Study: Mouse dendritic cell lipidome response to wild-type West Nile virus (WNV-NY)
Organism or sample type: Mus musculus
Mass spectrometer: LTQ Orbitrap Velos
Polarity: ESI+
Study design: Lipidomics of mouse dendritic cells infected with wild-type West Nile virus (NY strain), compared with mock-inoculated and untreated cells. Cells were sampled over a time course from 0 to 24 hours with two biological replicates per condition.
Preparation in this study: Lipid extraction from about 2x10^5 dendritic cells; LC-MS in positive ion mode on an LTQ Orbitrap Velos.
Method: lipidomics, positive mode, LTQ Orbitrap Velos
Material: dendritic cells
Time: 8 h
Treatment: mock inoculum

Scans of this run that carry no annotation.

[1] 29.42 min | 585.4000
ms2 <- data.frame(m_z = c(219.176, 220.156, 221.163, 568.488),
  ab = c(88, 100, 43, 6))

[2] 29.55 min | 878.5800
ms2 <- data.frame(m_z = c(449.432, 521.379, 551.664, 567.405, 577.529, 578.576, 579.571, 591.640, 604.613, 605.691, 606.732, 607.711, 621.381, 622.379, 623.435, 624.534, 634.047, 660.489, 785.558, 819.633, 842.336, 843.661, 860.671, 861.896, 863.964),
  ab = c(4, 4, 8, 5, 41, 25, 56, 5, 12, 49, 6, 11, 20, 80, 100, 12, 4, 8, 8, 4, 7, 4, 15, 31, 4))

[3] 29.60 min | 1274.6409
ms2 <- data.frame(m_z = c(525.235, 526.273, 581.378, 582.335, 637.412, 638.351),
  ab = c(26, 28, 29, 49, 100, 96))

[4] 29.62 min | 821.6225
ms2 <- data.frame(m_z = c(521.593, 522.528, 523.590, 524.687, 535.524, 536.627, 547.636, 548.558, 549.554, 550.545, 551.451, 561.659, 562.616, 564.578, 565.570, 566.620, 575.734, 576.647, 577.763, 578.568, 803.726, 804.812, 805.617, 821.614),
  ab = c(13, 21, 9, 8, 7, 7, 13, 20, 48, 100, 6, 4, 9, 10, 9, 7, 6, 16, 6, 11, 8, 10, 4, 9))

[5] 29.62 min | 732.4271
ms2 <- data.frame(m_z = c(135.082, 149.098, 163.150, 165.093, 181.124, 184.075, 191.145, 223.135),
  ab = c(28, 17, 10, 9, 8, 35, 100, 11))

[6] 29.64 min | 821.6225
ms2 <- data.frame(m_z = c(256.203, 521.440, 522.504, 523.450, 524.505, 535.552, 536.490, 547.522, 548.511, 549.508, 550.491, 562.654, 564.485, 565.545, 566.467, 575.551, 576.616, 578.591, 604.403, 680.684, 766.479, 803.465, 804.764),
  ab = c(5, 11, 19, 7, 10, 5, 5, 10, 17, 43, 100, 5, 9, 10, 6, 5, 10, 9, 7, 4, 5, 5, 8))

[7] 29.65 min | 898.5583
ms2 <- data.frame(m_z = c(579.442, 599.539, 601.602, 603.495, 621.519, 643.314, 680.469, 720.516, 842.397, 881.720, 898.547),
  ab = c(6, 29, 44, 5, 8, 100, 15, 5, 4, 72, 13))

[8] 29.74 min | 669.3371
ms2 <- data.frame(m_z = c(117.011, 147.022, 175.017, 181.028, 227.049, 231.080, 275.071, 283.112, 313.123, 321.032, 331.134, 369.187, 377.095, 387.197, 433.159, 583.265, 621.316),
  ab = c(15, 5, 7, 25, 5, 7, 4, 6, 13, 12, 100, 44, 46, 38, 68, 6, 6))

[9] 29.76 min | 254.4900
ms2 <- data.frame(m_z = c(150.078, 150.176, 244.288, 248.832),
  ab = c(87, 100, 100, 95))

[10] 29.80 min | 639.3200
ms2 <- data.frame(m_z = c(581.517, 582.371, 583.277, 584.004),
  ab = c(11, 76, 100, 5))

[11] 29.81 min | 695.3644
ms2 <- data.frame(m_z = c(250.293, 251.156, 311.355, 349.354, 361.808, 384.244, 415.835, 420.444, 439.357, 440.319, 445.854, 453.439, 466.361, 503.242, 525.313, 531.988, 551.854, 552.543, 566.133, 596.693, 597.662, 619.541, 628.614, 635.123, 637.404, 639.400, 642.531, 656.621, 657.866, 659.610, 663.471, 677.480, 678.335, 683.952, 686.707, 693.297),
  ab = c(15, 14, 71, 13, 10, 10, 11, 31, 10, 27, 19, 14, 18, 47, 12, 16, 13, 11, 30, 16, 22, 17, 26, 38, 25, 12, 14, 12, 12, 26, 19, 91, 25, 100, 32, 15))

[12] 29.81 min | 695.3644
ms2 <- data.frame(m_z = c(218.906, 233.244, 276.056, 291.313, 308.194, 311.348, 312.365, 349.069, 350.146, 367.775, 440.332, 442.430, 443.376, 445.510, 456.235, 484.322, 496.542, 497.282, 522.523, 551.267, 562.099, 576.512, 597.645, 621.541, 637.554, 649.971, 659.917, 668.534, 672.728, 673.771, 677.639, 678.571, 680.635, 684.150, 686.431, 687.269),
  ab = c(12, 13, 8, 32, 8, 77, 19, 10, 11, 11, 40, 29, 21, 23, 10, 13, 12, 20, 8, 46, 10, 17, 27, 13, 28, 21, 45, 9, 14, 11, 66, 22, 35, 100, 41, 28))

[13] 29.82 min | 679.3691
ms2 <- data.frame(m_z = c(184.185, 194.116, 211.175, 286.160, 335.348, 336.192, 413.342, 415.432, 422.415, 423.317, 441.378, 450.350, 461.279, 471.388, 472.336, 473.356, 491.346, 493.385, 497.218, 505.497, 519.568, 533.641, 547.675, 548.467, 573.649, 590.548, 619.296, 620.418, 621.371, 622.330, 623.357, 641.447, 643.535, 661.545, 662.643, 670.630),
  ab = c(38, 6, 15, 13, 6, 8, 11, 12, 32, 30, 19, 7, 59, 13, 9, 7, 38, 13, 7, 34, 17, 9, 11, 9, 19, 9, 10, 9, 100, 16, 11, 13, 15, 66, 51, 17))

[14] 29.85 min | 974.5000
ms2 <- data.frame(m_z = c(303.313, 311.359, 487.120, 525.248, 540.441, 581.328, 637.451, 656.674, 719.430, 830.613, 847.053, 929.757, 940.929, 955.702, 956.754),
  ab = c(7, 6, 8, 4, 9, 13, 5, 100, 11, 6, 16, 12, 5, 8, 20))

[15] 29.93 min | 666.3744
ms2 <- data.frame(m_z = c(271.209, 279.117, 335.181, 433.159, 453.128, 509.190, 565.254, 621.317),
  ab = c(6, 9, 11, 5, 6, 37, 15, 100))

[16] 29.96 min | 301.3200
ms2 <- data.frame(m_z = c(113.103, 123.050, 127.021, 135.141, 173.167, 175.105, 179.090, 189.110, 200.249, 203.239, 213.114, 217.198, 241.021, 245.138, 255.320, 257.124, 258.290, 259.206, 266.322, 269.300, 269.991, 283.267, 284.261, 285.236),
  ab = c(7, 6, 4, 5, 8, 9, 8, 4, 7, 5, 4, 5, 12, 8, 11, 4, 9, 4, 4, 20, 4, 100, 31, 6))

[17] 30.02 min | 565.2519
ms2 <- data.frame(m_z = c(215.075, 271.186, 279.050, 309.342, 335.155, 453.146, 509.207),
  ab = c(4, 10, 7, 5, 17, 6, 100))

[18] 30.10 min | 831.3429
ms2 <- data.frame(m_z = c(116.969, 133.178, 184.076, 195.038, 219.179, 392.922, 509.157, 525.148, 581.235, 584.703, 685.096, 723.401, 736.764),
  ab = c(26, 5, 11, 100, 7, 6, 8, 6, 7, 5, 5, 6, 6))

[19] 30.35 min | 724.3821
ms2 <- data.frame(m_z = c(175.130, 215.028, 241.757, 271.080, 291.269, 300.105, 309.279, 361.238, 364.299, 365.159, 407.237, 424.465, 437.687, 440.135, 468.522, 474.524, 503.610, 532.633, 561.749, 576.432, 580.600, 598.601, 614.634, 619.679, 623.487, 637.372, 639.735, 661.291, 667.350, 683.383, 689.441, 692.425, 697.800, 706.681, 707.600, 715.621),
  ab = c(9, 7, 14, 11, 7, 11, 6, 14, 100, 8, 9, 6, 6, 6, 7, 8, 7, 7, 15, 6, 10, 8, 12, 7, 10, 40, 12, 6, 6, 94, 10, 6, 8, 39, 15, 27))

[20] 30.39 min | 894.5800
ms2 <- data.frame(m_z = c(583.465, 637.364, 638.377, 639.351, 877.684),
  ab = c(7, 34, 100, 89, 6))

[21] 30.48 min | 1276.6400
ms2 <- data.frame(m_z = c(469.252, 525.283, 526.424, 527.341, 581.306, 582.422, 583.427, 584.395, 637.376, 638.361, 639.392, 640.499, 859.043),
  ab = c(6, 6, 13, 9, 20, 31, 32, 11, 44, 100, 86, 76, 5))

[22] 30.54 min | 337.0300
ms2 <- data.frame(m_z = c(83.096, 141.016, 150.988, 159.031, 162.942, 174.978, 180.985, 186.971, 211.054, 221.013, 227.027, 239.021, 254.933, 257.034, 307.043, 319.233),
  ab = c(65, 41, 13, 29, 100, 33, 11, 6, 5, 17, 21, 39, 26, 9, 18, 14))

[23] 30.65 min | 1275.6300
ms2 <- data.frame(m_z = c(470.250, 525.294, 526.246, 581.358, 582.297, 583.368, 637.324, 638.354, 639.352, 640.226),
  ab = c(5, 22, 15, 38, 44, 20, 69, 100, 67, 4))

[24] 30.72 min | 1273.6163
ms2 <- data.frame(m_z = c(525.231, 581.305, 637.365),
  ab = c(15, 41, 100))

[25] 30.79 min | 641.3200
ms2 <- data.frame(m_z = c(339.033, 340.036, 395.096, 396.098, 397.101, 527.191, 528.195, 529.196, 583.255, 584.258, 585.260, 641.324),
  ab = c(4, 4, 10, 10, 6, 7, 21, 26, 5, 33, 100, 16))

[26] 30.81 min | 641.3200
ms2 <- data.frame(m_z = c(583.348, 584.385, 585.347),
  ab = c(14, 65, 100))

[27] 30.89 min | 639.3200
ms2 <- data.frame(m_z = c(337.027, 338.030, 393.090, 394.094, 395.096, 471.127, 525.184, 526.189, 527.191, 582.252, 583.255, 639.318),
  ab = c(6, 5, 9, 14, 10, 4, 4, 20, 33, 34, 100, 13))

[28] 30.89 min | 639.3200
ms2 <- data.frame(m_z = c(526.248, 581.511, 582.372, 583.264),
  ab = c(4, 16, 100, 93))

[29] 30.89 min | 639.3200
ms2 <- data.frame(m_z = c(581.407, 582.382, 583.317),
  ab = c(13, 100, 91))

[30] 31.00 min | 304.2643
ms2 <- data.frame(m_z = c(163.170, 185.169, 221.252, 229.170, 259.294, 262.186, 276.077, 286.118, 287.315),
  ab = c(53, 15, 19, 13, 10, 39, 26, 100, 63))

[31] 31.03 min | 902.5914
ms2 <- data.frame(m_z = c(283.307, 311.330, 312.273, 313.341, 355.356, 415.493, 469.491, 488.433, 547.578, 558.492, 568.421, 585.048, 603.643, 605.784, 621.295, 667.465, 724.609, 746.594, 770.433, 790.633, 842.513, 846.535, 857.611, 867.830, 884.826, 885.919, 894.206),
  ab = c(39, 43, 7, 5, 5, 6, 7, 4, 5, 5, 5, 6, 100, 5, 9, 5, 8, 9, 7, 7, 5, 8, 5, 6, 20, 24, 4))

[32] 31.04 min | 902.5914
ms2 <- data.frame(m_z = c(283.321, 284.141, 313.325, 362.960, 374.421, 411.341, 551.551, 566.661, 603.542, 621.408, 629.942, 659.348, 709.498, 744.504, 753.104, 839.120, 841.609, 846.430, 853.402, 857.359, 866.407, 884.276, 885.594, 886.223),
  ab = c(48, 5, 11, 9, 5, 9, 6, 4, 100, 7, 5, 8, 7, 6, 9, 4, 8, 12, 8, 4, 4, 6, 91, 4))

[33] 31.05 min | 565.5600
ms2 <- data.frame(m_z = c(132.030, 159.081, 207.820, 215.145, 223.055, 258.227, 271.208, 279.117, 282.283, 297.127, 299.307, 310.313, 317.048, 327.343, 335.179, 377.095, 382.214, 406.335, 453.128, 469.094, 509.192),
  ab = c(8, 10, 7, 31, 21, 8, 42, 54, 12, 20, 14, 23, 8, 10, 41, 16, 8, 9, 36, 8, 100))

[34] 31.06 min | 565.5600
ms2 <- data.frame(m_z = c(215.099, 241.137, 271.179, 279.036, 281.305, 282.242, 283.245, 284.232, 309.331, 335.189, 453.148, 509.195, 547.470),
  ab = c(4, 4, 10, 6, 5, 32, 56, 32, 4, 18, 8, 100, 4))

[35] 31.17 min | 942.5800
ms2 <- data.frame(m_z = c(237.214, 323.091, 538.894, 611.284, 615.183, 623.988, 627.582, 630.559, 637.320, 646.566, 651.391, 659.494, 660.313, 661.452, 744.349, 757.085, 804.821, 809.794, 810.681, 882.560, 898.789, 912.286, 924.532, 925.235, 933.812),
  ab = c(11, 24, 20, 38, 16, 18, 22, 22, 11, 28, 30, 9, 100, 25, 14, 86, 10, 67, 20, 37, 45, 85, 93, 69, 26))

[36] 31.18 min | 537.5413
ms2 <- data.frame(m_z = c(256.258, 281.234, 282.287, 504.143, 520.121),
  ab = c(41, 6, 100, 8, 21))

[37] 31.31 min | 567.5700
ms2 <- data.frame(m_z = c(153.012, 156.059, 171.139, 173.873, 180.983, 216.213, 251.124, 282.241, 283.318, 284.299, 285.347, 286.335, 300.311, 339.187, 359.169, 384.298, 399.402, 407.241, 421.439, 423.459, 436.318, 457.346, 479.541, 495.450, 505.678, 507.454, 509.330, 510.346, 511.333, 521.283, 529.333, 531.225, 532.434, 535.121, 549.476, 550.230),
  ab = c(7, 10, 8, 14, 7, 8, 10, 13, 65, 100, 56, 33, 12, 9, 8, 7, 7, 8, 9, 22, 13, 18, 9, 35, 7, 10, 37, 14, 80, 8, 34, 28, 11, 9, 36, 15))

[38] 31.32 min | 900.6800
ms2 <- data.frame(m_z = c(242.286, 261.261, 396.433, 451.230, 537.700, 572.446, 601.664, 603.657, 618.614, 619.513, 636.165, 661.575, 682.487, 715.648, 820.050, 865.752, 882.560, 883.912, 891.800),
  ab = c(19, 9, 4, 6, 16, 20, 84, 51, 14, 11, 5, 8, 16, 5, 5, 21, 11, 100, 13))

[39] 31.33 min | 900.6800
ms2 <- data.frame(m_z = c(300.246, 503.135, 506.655, 548.274, 558.671, 577.673, 579.600, 581.431, 601.631, 602.701, 603.635, 615.637, 622.588, 627.687, 629.624, 675.190, 682.777, 694.609, 723.470, 788.192, 807.847, 848.028, 870.118, 882.251, 883.017, 883.912, 885.605),
  ab = c(19, 5, 5, 6, 5, 15, 10, 9, 97, 6, 67, 9, 5, 14, 17, 11, 4, 8, 18, 8, 5, 7, 17, 8, 30, 100, 10))

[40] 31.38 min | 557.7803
ms2 <- data.frame(m_z = c(222.191, 227.132, 277.152, 283.185, 293.352, 295.332, 299.358, 313.176, 325.237, 326.275, 354.110, 363.207, 407.923, 417.266, 445.227, 446.745, 473.743, 483.105, 484.026, 501.222, 502.385, 515.439, 516.060, 522.573, 523.548, 525.704, 539.347, 540.722, 541.403, 548.507),
  ab = c(19, 8, 13, 14, 13, 10, 18, 46, 7, 18, 5, 6, 9, 100, 7, 17, 10, 12, 13, 48, 17, 21, 12, 5, 45, 10, 58, 86, 30, 63))
